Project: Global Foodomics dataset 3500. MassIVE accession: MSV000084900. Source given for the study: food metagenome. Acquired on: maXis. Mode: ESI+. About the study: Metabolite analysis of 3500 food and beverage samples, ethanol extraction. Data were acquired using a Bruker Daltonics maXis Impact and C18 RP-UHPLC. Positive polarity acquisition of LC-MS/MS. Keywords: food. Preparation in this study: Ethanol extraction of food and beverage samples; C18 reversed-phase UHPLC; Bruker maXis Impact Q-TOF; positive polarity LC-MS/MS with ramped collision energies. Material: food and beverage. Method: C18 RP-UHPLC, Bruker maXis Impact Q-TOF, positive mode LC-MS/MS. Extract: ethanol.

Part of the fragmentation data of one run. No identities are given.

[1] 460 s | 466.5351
463.304 | 16%
464.310 | 9%
466.536 | 100%

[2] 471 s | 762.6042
184.074 | 16%
280.265 | 7%
298.275 | 18%
299.279 | 6%
317.175 | 5%
335.191 | 7%
618.586 | 8%
619.583 | 4%
636.593 | 100%
637.596 | 42%
638.599 | 8%
662.614 | 10%

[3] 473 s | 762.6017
184.073 | 15%
262.252 | 6%
263.235 | 7%
280.263 | 15%
298.274 | 12%
618.573 | 7%
636.592 | 100%
637.595 | 57%
638.598 | 15%
662.600 | 6%
662.639 | 4%

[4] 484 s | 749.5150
133.085 | 18%
135.115 | 9%
147.121 | 8%
148.967 | 9%
148.997 | 100%
183.043 | 13%
184.071 | 11%
291.229 | 14%
601.520 | 32%
602.521 | 15%
620.470 | 8%
621.481 | 8%
623.502 | 77%
624.506 | 27%
625.516 | 11%
627.534 | 39%
628.542 | 11%
648.591 | 16%
649.593 | 13%
746.480 | 15%
747.505 | 11%
749.509 | 99%

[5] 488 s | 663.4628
247.205 | 6%
291.230 | 5%
622.029 | 12%
663.465 | 100%

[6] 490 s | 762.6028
184.075 | 13%
262.251 | 4%
280.264 | 14%
298.272 | 15%
335.185 | 5%
618.583 | 8%
636.593 | 100%
637.596 | 39%
638.601 | 13%
662.603 | 5%

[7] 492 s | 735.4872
148.996 | 6%
184.070 | 11%
377.260 | 3%
378.268 | 3%
379.277 | 3%
636.587 | 4%
732.546 | 3%
735.488 | 100%

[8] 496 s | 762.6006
184.075 | 15%
280.265 | 11%
298.276 | 15%
299.285 | 4%
618.587 | 6%
636.594 | 100%
637.597 | 42%
638.602 | 12%
662.609 | 6%

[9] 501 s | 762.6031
184.073 | 23%
262.256 | 7%
280.264 | 13%
298.275 | 17%
618.580 | 7%
636.593 | 100%
637.596 | 45%
638.603 | 8%
662.605 | 5%

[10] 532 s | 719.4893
109.103 | 5%
121.101 | 5%
123.114 | 5%
127.016 | 4%
133.099 | 5%
135.114 | 6%
147.119 | 5%
148.998 | 13%
155.011 | 4%
183.043 | 14%
261.222 | 19%
263.238 | 12%
335.260 | 13%
337.272 | 11%
573.489 | 9%
575.503 | 10%
576.512 | 5%
577.524 | 13%
578.519 | 6%
590.525 | 20%
591.529 | 4%
595.475 | 34%
596.471 | 14%
597.488 | 100%
598.493 | 25%
622.477 | 4%
719.493 | 66%

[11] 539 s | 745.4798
121.102 | 6%
148.997 | 100%
167.007 | 11%
465.237 | 16%
597.488 | 16%
598.490 | 5%
599.505 | 8%
601.523 | 51%
602.521 | 21%
603.533 | 16%
617.461 | 9%
618.467 | 4%
619.472 | 37%
620.478 | 15%
621.480 | 7%
623.501 | 35%
624.506 | 10%
641.511 | 4%
648.590 | 9%
743.463 | 12%
745.485 | 65%

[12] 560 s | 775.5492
148.997 | 43%
183.042 | 6%
184.075 | 14%
306.281 | 4%
465.237 | 9%
587.510 | 4%
589.520 | 15%
590.527 | 4%
601.518 | 9%
602.538 | 4%
627.538 | 13%
628.538 | 4%
648.593 | 8%
649.444 | 4%
649.516 | 24%
650.533 | 7%
650.607 | 4%
651.519 | 8%
653.550 | 15%
654.540 | 5%
721.464 | 4%
771.483 | 5%
772.495 | 18%
773.509 | 9%
775.551 | 100%

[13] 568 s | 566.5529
95.085 | 9%
219.211 | 4%
250.255 | 7%
251.240 | 5%
262.250 | 9%
263.235 | 5%
268.269 | 11%
280.262 | 72%
281.269 | 17%
282.277 | 7%
283.280 | 4%
298.274 | 100%
299.277 | 16%
310.311 | 11%
312.327 | 28%
313.334 | 7%
327.341 | 4%
548.531 | 6%
566.553 | 41%

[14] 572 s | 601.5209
81.069 | 8%
85.102 | 5%
93.070 | 6%
95.086 | 17%
107.084 | 9%
109.100 | 9%
111.116 | 8%
117.068 | 5%
121.103 | 8%
122.102 | 4%
135.116 | 13%
145.097 | 7%
147.117 | 6%
149.131 | 9%
173.133 | 6%
261.222 | 11%
262.230 | 5%
263.235 | 5%
267.266 | 8%
558.020 | 5%
598.489 | 8%
598.548 | 5%
601.517 | 100%

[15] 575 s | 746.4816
93.069 | 4%
121.100 | 5%
148.997 | 100%
167.007 | 10%
335.259 | 5%
465.236 | 11%
466.240 | 4%
597.488 | 8%
598.488 | 4%
601.519 | 43%
602.521 | 20%
603.536 | 13%
604.541 | 8%
617.450 | 4%
619.469 | 23%
620.473 | 11%
621.475 | 6%
623.501 | 95%
624.507 | 28%
625.513 | 4%
744.464 | 4%
746.479 | 11%

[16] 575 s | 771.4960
121.101 | 5%
148.997 | 77%
167.007 | 6%
183.035 | 8%
184.075 | 29%
306.283 | 5%
341.304 | 6%
465.237 | 17%
466.236 | 5%
487.228 | 6%
587.504 | 6%
589.520 | 12%
590.526 | 8%
601.515 | 13%
623.504 | 20%
624.510 | 13%
627.531 | 24%
628.541 | 6%
629.553 | 6%
645.485 | 52%
646.487 | 23%
647.438 | 6%
647.487 | 8%
649.519 | 20%
650.516 | 8%
768.468 | 11%
769.466 | 8%
771.495 | 100%

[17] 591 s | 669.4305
87.045 | 5%
109.100 | 6%
239.239 | 7%
261.223 | 7%
311.306 | 5%
313.273 | 9%
317.247 | 7%
335.257 | 6%
573.488 | 45%
574.491 | 12%
575.500 | 14%
622.034 | 6%
646.423 | 6%
646.929 | 10%
667.405 | 18%
669.429 | 100%

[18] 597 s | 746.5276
117.092 | 5%
135.116 | 4%
148.998 | 100%
167.008 | 5%
465.240 | 10%
471.286 | 5%
559.471 | 5%
601.518 | 42%
602.523 | 19%
603.530 | 7%
617.452 | 5%
619.471 | 15%
621.477 | 4%
623.502 | 79%
624.506 | 23%
625.509 | 5%
743.461 | 6%

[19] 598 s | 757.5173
183.047 | 3%
184.073 | 74%
185.076 | 6%
261.219 | 3%
262.255 | 3%
280.260 | 7%
298.275 | 11%
573.488 | 14%
574.490 | 6%
575.499 | 18%
576.503 | 4%
627.533 | 6%
628.539 | 25%
629.539 | 7%
636.592 | 53%
637.601 | 5%
644.602 | 4%
662.609 | 32%
663.612 | 11%
755.457 | 11%
757.520 | 100%

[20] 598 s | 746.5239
148.997 | 100%
167.008 | 6%
183.043 | 4%
261.219 | 4%
465.238 | 16%
559.470 | 7%
597.490 | 6%
601.518 | 49%
602.524 | 20%
603.528 | 7%
617.456 | 5%
619.469 | 15%
620.470 | 6%
621.481 | 5%
623.502 | 92%
624.506 | 26%
641.514 | 4%
743.462 | 8%

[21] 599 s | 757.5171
161.132 | 4%
183.044 | 8%
184.073 | 100%
185.077 | 6%
245.227 | 7%
262.254 | 6%
280.264 | 12%
298.272 | 21%
317.249 | 4%
573.488 | 28%
574.491 | 6%
575.505 | 29%
576.507 | 10%
618.579 | 7%
627.529 | 9%
628.538 | 34%
629.495 | 5%
629.540 | 10%
631.438 | 7%
636.591 | 67%
637.595 | 5%
658.574 | 5%
662.609 | 50%
663.615 | 14%
755.463 | 12%
757.519 | 98%

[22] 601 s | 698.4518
81.071 | 4%
95.086 | 7%
109.102 | 11%
135.118 | 8%
155.012 | 4%
183.042 | 12%
239.237 | 14%
261.222 | 10%
263.236 | 8%
313.276 | 16%
317.246 | 6%
337.276 | 6%
421.274 | 5%
573.487 | 72%
574.490 | 30%
575.503 | 100%
576.508 | 30%
577.516 | 7%
597.479 | 4%
599.504 | 12%
600.506 | 4%
601.519 | 11%
602.527 | 5%
603.537 | 16%
604.537 | 6%
698.452 | 47%

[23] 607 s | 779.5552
107.088 | 4%
117.090 | 8%
123.117 | 4%
148.996 | 16%
155.008 | 5%
175.131 | 5%
183.043 | 9%
184.074 | 100%
317.284 | 8%
335.153 | 4%
337.275 | 8%
389.256 | 6%
563.375 | 7%
590.521 | 6%
595.473 | 13%
597.491 | 16%
598.490 | 4%
650.521 | 15%
650.605 | 5%
651.520 | 6%
653.551 | 59%
654.556 | 35%
655.556 | 9%
658.578 | 11%
684.603 | 7%
776.523 | 13%
777.534 | 6%

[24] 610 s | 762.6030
108.086 | 6%
117.090 | 5%
148.999 | 8%
184.074 | 13%
262.254 | 7%
280.265 | 12%
298.274 | 20%
299.274 | 5%
573.493 | 8%
575.505 | 23%
576.512 | 11%
618.585 | 6%
636.593 | 100%
637.515 | 4%
637.598 | 42%
638.598 | 12%
662.606 | 31%
663.615 | 18%

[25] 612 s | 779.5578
95.087 | 5%
117.091 | 7%
135.119 | 6%
148.998 | 19%
183.042 | 14%
184.073 | 100%
261.220 | 6%
263.237 | 5%
315.235 | 5%
317.250 | 7%
337.276 | 8%
389.249 | 7%
563.376 | 8%
575.513 | 6%
590.520 | 10%
595.473 | 19%
596.477 | 6%
597.489 | 17%
628.534 | 6%
650.511 | 11%
651.538 | 7%
653.552 | 92%
654.555 | 45%
655.560 | 6%
658.573 | 15%
684.593 | 7%
776.525 | 18%
777.531 | 10%

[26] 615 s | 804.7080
148.997 | 25%
184.076 | 3%
313.275 | 13%
474.433 | 24%
475.439 | 10%
476.439 | 3%
492.436 | 7%
520.446 | 3%
548.466 | 18%
549.470 | 6%
566.479 | 20%
567.484 | 6%
601.520 | 12%
602.541 | 3%
616.540 | 3%
623.500 | 4%
653.557 | 6%
654.558 | 4%
662.602 | 4%
675.534 | 20%
676.537 | 10%
681.510 | 3%
684.590 | 21%
786.700 | 6%
787.697 | 7%
801.539 | 27%
802.542 | 16%
804.709 | 100%

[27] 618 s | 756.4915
95.084 | 3%
135.118 | 5%
148.996 | 3%
155.010 | 3%
183.041 | 10%
184.073 | 22%
261.221 | 7%
293.284 | 4%
298.277 | 3%
313.275 | 5%
317.248 | 5%
337.166 | 4%
367.320 | 6%
368.324 | 3%
573.489 | 22%
574.490 | 8%
575.504 | 13%
627.534 | 50%
628.538 | 32%
629.466 | 3%
629.541 | 9%
636.594 | 8%
662.609 | 21%
663.611 | 5%
733.989 | 4%
753.472 | 6%
754.473 | 3%
756.492 | 100%

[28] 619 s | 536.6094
253.046 | 11%
281.293 | 5%
282.281 | 17%
299.301 | 4%
307.113 | 3%
309.102 | 11%
365.167 | 23%
366.178 | 4%
421.232 | 7%
499.282 | 5%
534.509 | 4%
534.569 | 13%
536.615 | 100%

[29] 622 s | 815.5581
184.072 | 6%
348.259 | 4%
369.337 | 3%
627.528 | 8%
628.540 | 6%
629.551 | 69%
630.554 | 24%
631.564 | 6%
685.593 | 6%
686.601 | 6%
811.597 | 9%
812.607 | 10%
813.607 | 4%
815.560 | 100%

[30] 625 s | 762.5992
109.101 | 6%
148.998 | 12%
183.042 | 8%
184.073 | 10%
239.238 | 9%
261.221 | 6%
262.254 | 7%
263.239 | 6%
280.264 | 12%
298.274 | 14%
313.272 | 6%
573.489 | 100%
574.492 | 97%
575.499 | 51%
576.506 | 17%
589.521 | 8%
618.581 | 6%
633.446 | 7%
636.593 | 66%
637.523 | 14%
637.595 | 33%
638.520 | 6%
638.596 | 10%
662.611 | 24%
663.616 | 12%
759.492 | 5%
760.486 | 4%

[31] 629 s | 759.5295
183.041 | 7%
184.072 | 5%
313.274 | 4%
573.489 | 100%
574.491 | 41%
575.497 | 19%
576.505 | 6%
636.592 | 21%
637.601 | 6%
662.609 | 6%
756.487 | 4%

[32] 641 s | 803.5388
87.044 | 7%
95.084 | 7%
101.070 | 12%
109.079 | 7%
148.998 | 20%
183.044 | 9%
261.227 | 7%
341.196 | 7%
417.243 | 10%
533.329 | 6%
573.490 | 7%
574.487 | 7%
589.518 | 6%
599.509 | 8%
601.522 | 13%
602.514 | 6%
615.535 | 100%
616.536 | 51%
617.541 | 13%
649.419 | 6%
675.536 | 12%
676.544 | 6%
679.565 | 41%
680.569 | 16%
681.572 | 7%
707.457 | 6%
801.476 | 7%
801.539 | 20%

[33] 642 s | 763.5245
109.101 | 6%
148.997 | 92%
167.009 | 14%
183.042 | 11%
280.265 | 11%
298.274 | 16%
313.277 | 6%
465.237 | 7%
467.252 | 5%
573.486 | 24%
574.491 | 72%
575.501 | 80%
576.506 | 30%
577.510 | 5%
589.519 | 12%
590.521 | 8%
615.534 | 24%
616.542 | 14%
618.572 | 5%
636.593 | 70%
637.516 | 73%
637.599 | 32%
638.521 | 37%
639.529 | 10%
641.552 | 9%
662.611 | 12%
663.610 | 8%
763.526 | 100%

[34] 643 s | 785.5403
184.073 | 12%
280.264 | 10%
298.273 | 12%
573.487 | 9%
574.486 | 5%
597.489 | 5%
599.503 | 35%
600.505 | 13%
601.518 | 39%
602.520 | 12%
644.605 | 6%
658.580 | 5%
662.608 | 100%
663.613 | 33%
664.620 | 5%

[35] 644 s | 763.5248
95.085 | 4%
148.997 | 84%
149.131 | 5%
167.006 | 7%
183.043 | 9%
239.235 | 7%
298.273 | 9%
313.277 | 9%
329.247 | 8%
465.237 | 10%
573.489 | 16%
574.491 | 58%
575.500 | 55%
576.504 | 19%
589.524 | 6%
590.523 | 6%
615.534 | 32%
616.534 | 11%
636.591 | 56%
637.518 | 53%
637.598 | 21%
638.521 | 27%
638.601 | 6%
639.527 | 6%
641.545 | 5%
662.610 | 11%
663.613 | 7%
763.525 | 100%

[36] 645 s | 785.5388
183.043 | 9%
184.072 | 12%
262.253 | 5%
263.239 | 4%
280.262 | 8%
298.276 | 15%
329.250 | 6%
573.489 | 11%
574.490 | 5%
597.484 | 5%
599.503 | 38%
600.508 | 16%
601.517 | 36%
602.523 | 12%
615.533 | 4%
641.512 | 6%
644.595 | 5%
662.608 | 100%
663.612 | 31%
664.614 | 7%

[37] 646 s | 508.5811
506.566 | 11%
508.582 | 100%

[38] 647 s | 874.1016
148.086 | 2%
157.120 | 2%
186.118 | 1%
389.258 | 1%
448.299 | 1%
563.371 | 1%
600.511 | 1%
601.521 | 1%
621.417 | 2%
622.428 | 2%
679.459 | 2%
737.504 | 2%
745.481 | 1%
871.481 | 2%
872.521 | 2%
872.589 | 9%
874.102 | 100%

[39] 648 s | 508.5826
506.567 | 22%
508.582 | 100%

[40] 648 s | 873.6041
389.255 | 2%
447.290 | 2%
601.529 | 1%
621.418 | 2%
622.431 | 1%
679.464 | 2%
745.474 | 2%
795.549 | 2%
871.475 | 2%
873.601 | 100%

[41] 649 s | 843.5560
87.045 | 2%
101.071 | 3%
124.085 | 6%
125.083 | 3%
298.286 | 2%
359.199 | 2%
417.243 | 4%
475.292 | 2%
533.334 | 2%
534.328 | 1%
573.487 | 2%
590.520 | 2%
591.372 | 2%
592.382 | 2%
597.491 | 2%
599.512 | 4%
649.413 | 2%
707.456 | 3%
719.461 | 2%
820.549 | 2%
821.063 | 3%
821.551 | 1%
843.554 | 100%

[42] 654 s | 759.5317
148.997 | 35%
183.042 | 9%
239.236 | 7%
261.221 | 6%
313.274 | 7%
319.262 | 6%
465.237 | 5%
573.488 | 100%
574.493 | 40%
575.502 | 18%
576.504 | 5%
615.534 | 24%
616.537 | 9%
631.528 | 6%
636.591 | 11%
637.517 | 26%
637.595 | 4%
638.519 | 8%
756.466 | 4%

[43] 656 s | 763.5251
148.997 | 85%
167.008 | 8%
183.042 | 4%
298.275 | 4%
313.276 | 5%
329.247 | 4%
465.237 | 14%
485.299 | 5%
573.490 | 8%
574.492 | 21%
575.500 | 22%
576.504 | 8%
615.536 | 33%
616.539 | 16%
617.536 | 4%
636.592 | 16%
637.517 | 72%
637.594 | 8%
638.522 | 33%
639.526 | 7%
641.527 | 4%
655.530 | 4%
662.602 | 4%
763.524 | 100%

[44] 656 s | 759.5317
148.998 | 37%
183.041 | 9%
261.222 | 5%
313.275 | 6%
319.262 | 5%
335.261 | 4%
465.238 | 5%
573.487 | 100%
574.493 | 33%
575.499 | 18%
576.508 | 7%
615.534 | 29%
616.541 | 10%
631.527 | 7%
636.594 | 9%
637.517 | 35%
638.521 | 9%
756.461 | 5%

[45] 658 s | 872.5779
87.044 | 1%
99.078 | 1%
115.079 | 1%
157.127 | 1%
417.249 | 2%
475.290 | 3%
533.325 | 1%
591.367 | 2%
592.373 | 1%
649.413 | 1%
707.458 | 2%
765.496 | 2%
870.101 | 2%
870.596 | 1%
872.576 | 100%

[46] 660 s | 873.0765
157.123 | 2%
175.143 | 1%
200.119 | 2%
206.142 | 2%
229.142 | 1%
417.251 | 1%
475.295 | 2%
533.340 | 2%
591.373 | 3%
615.536 | 3%
616.534 | 1%
649.419 | 3%
650.412 | 2%
707.453 | 2%
708.451 | 2%
765.504 | 2%
824.544 | 1%
849.575 | 1%
870.622 | 3%
871.098 | 2%
873.078 | 100%

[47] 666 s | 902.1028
99.082 | 2%
157.122 | 2%
229.141 | 2%
417.247 | 3%
533.323 | 2%
591.367 | 3%
599.504 | 3%
679.466 | 2%
707.465 | 2%
737.509 | 2%
765.482 | 3%
899.620 | 4%
902.101 | 100%

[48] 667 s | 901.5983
87.045 | 1%
200.122 | 3%
215.158 | 1%
229.145 | 2%
417.239 | 1%
475.288 | 3%
533.328 | 2%
534.338 | 1%
591.373 | 2%
649.416 | 2%
707.450 | 3%
737.492 | 2%
823.539 | 2%
824.538 | 1%
878.601 | 1%
880.109 | 2%
899.648 | 1%
901.597 | 100%

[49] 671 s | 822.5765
101.072 | 11%
123.094 | 11%
124.086 | 100%
125.084 | 19%
183.048 | 8%
239.239 | 6%
443.256 | 5%
465.240 | 5%
573.416 | 7%
573.487 | 74%
574.494 | 41%
575.505 | 29%
599.503 | 5%
615.535 | 31%
616.538 | 19%
679.560 | 7%
699.497 | 6%
701.552 | 11%

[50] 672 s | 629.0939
628.081 | 3%
628.428 | 4%
628.760 | 100%
629.093 | 91%
629.430 | 61%
629.556 | 4%

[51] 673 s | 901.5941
115.076 | 4%
707.453 | 4%
901.593 | 100%
